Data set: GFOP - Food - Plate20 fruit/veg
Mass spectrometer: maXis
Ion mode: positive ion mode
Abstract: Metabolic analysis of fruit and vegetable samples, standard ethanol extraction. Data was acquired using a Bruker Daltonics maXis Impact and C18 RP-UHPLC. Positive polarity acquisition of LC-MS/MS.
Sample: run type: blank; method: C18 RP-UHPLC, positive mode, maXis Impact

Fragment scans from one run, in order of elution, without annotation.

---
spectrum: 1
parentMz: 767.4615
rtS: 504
moz: [323.1961,325.2083,335.2601,465.2293,487.2168,489.2339,597.4864,598.4918,765.4512,767.4570]
intensity: [101,73,49,80,57,64,227,82,108,999]

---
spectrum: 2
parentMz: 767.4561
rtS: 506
moz: [323.1972,325.2119,465.2378,467.2495,487.2218,597.4886,598.4952,599.4968,765.4372,767.4609]
intensity: [79,127,52,73,97,236,127,41,76,999]

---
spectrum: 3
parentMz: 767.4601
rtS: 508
moz: [249.1863,323.1985,325.2100,465.2458,487.2206,489.2378,597.4864,598.4883,765.4421,767.4592]
intensity: [49,42,75,60,103,80,249,89,89,999]

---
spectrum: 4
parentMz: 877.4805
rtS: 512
moz: [184.0730,283.0219,286.9918,287.9961,305.0033,573.4909,599.5037,767.4497,877.4777]
intensity: [70,91,691,83,110,228,84,75,999]

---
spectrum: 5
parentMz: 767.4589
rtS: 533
moz: [170.9783,323.1989,325.2137,465.2405,467.2521,487.2204,489.2366,597.4864,765.4465,767.4598]
intensity: [53,89,71,71,47,72,63,117,80,999]

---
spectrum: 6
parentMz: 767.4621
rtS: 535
moz: [323.1957,325.2101,465.2362,467.2536,487.2230,489.2308,597.4853,598.4938,765.4461,767.4597]
intensity: [82,75,77,34,68,78,117,51,63,999]

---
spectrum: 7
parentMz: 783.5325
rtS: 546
moz: [95.0865,183.0436,184.0731,261.2243,263.2365,335.2587,337.2689,597.4861,598.4908,599.4964]
intensity: [59,94,220,82,59,93,130,999,436,245]

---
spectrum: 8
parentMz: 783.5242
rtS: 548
moz: [183.0442,184.0752,261.2223,263.2352,335.2609,337.2710,595.4754,597.4865,598.4895,599.4888]
intensity: [42,215,51,45,74,59,54,999,406,164]

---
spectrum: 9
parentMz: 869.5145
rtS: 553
moz: [184.0746,185.0773,283.0192,284.0234,587.5034,588.5085,609.4849,692.6575,867.3975,869.5124]
intensity: [524,40,999,90,143,123,75,54,53,319]

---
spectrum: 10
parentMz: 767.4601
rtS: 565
moz: [195.0034,323.1971,465.2401,467.2549,487.2183,489.2360,573.4882,597.4879,598.4916,767.4609]
intensity: [236,97,54,54,72,66,65,122,53,999]

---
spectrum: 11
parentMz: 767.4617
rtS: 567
moz: [195.0033,249.1882,325.2104,487.2213,489.2348,573.4935,597.4870,598.4906,765.4399,767.4606]
intensity: [474,47,60,72,53,49,118,44,44,999]

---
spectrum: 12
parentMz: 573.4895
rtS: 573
moz: [81.0716,93.0705,95.0868,109.1031,123.1160,135.1169,149.1338,239.2376,263.2356,573.4869]
intensity: [276,150,301,210,122,241,94,156,108,999]
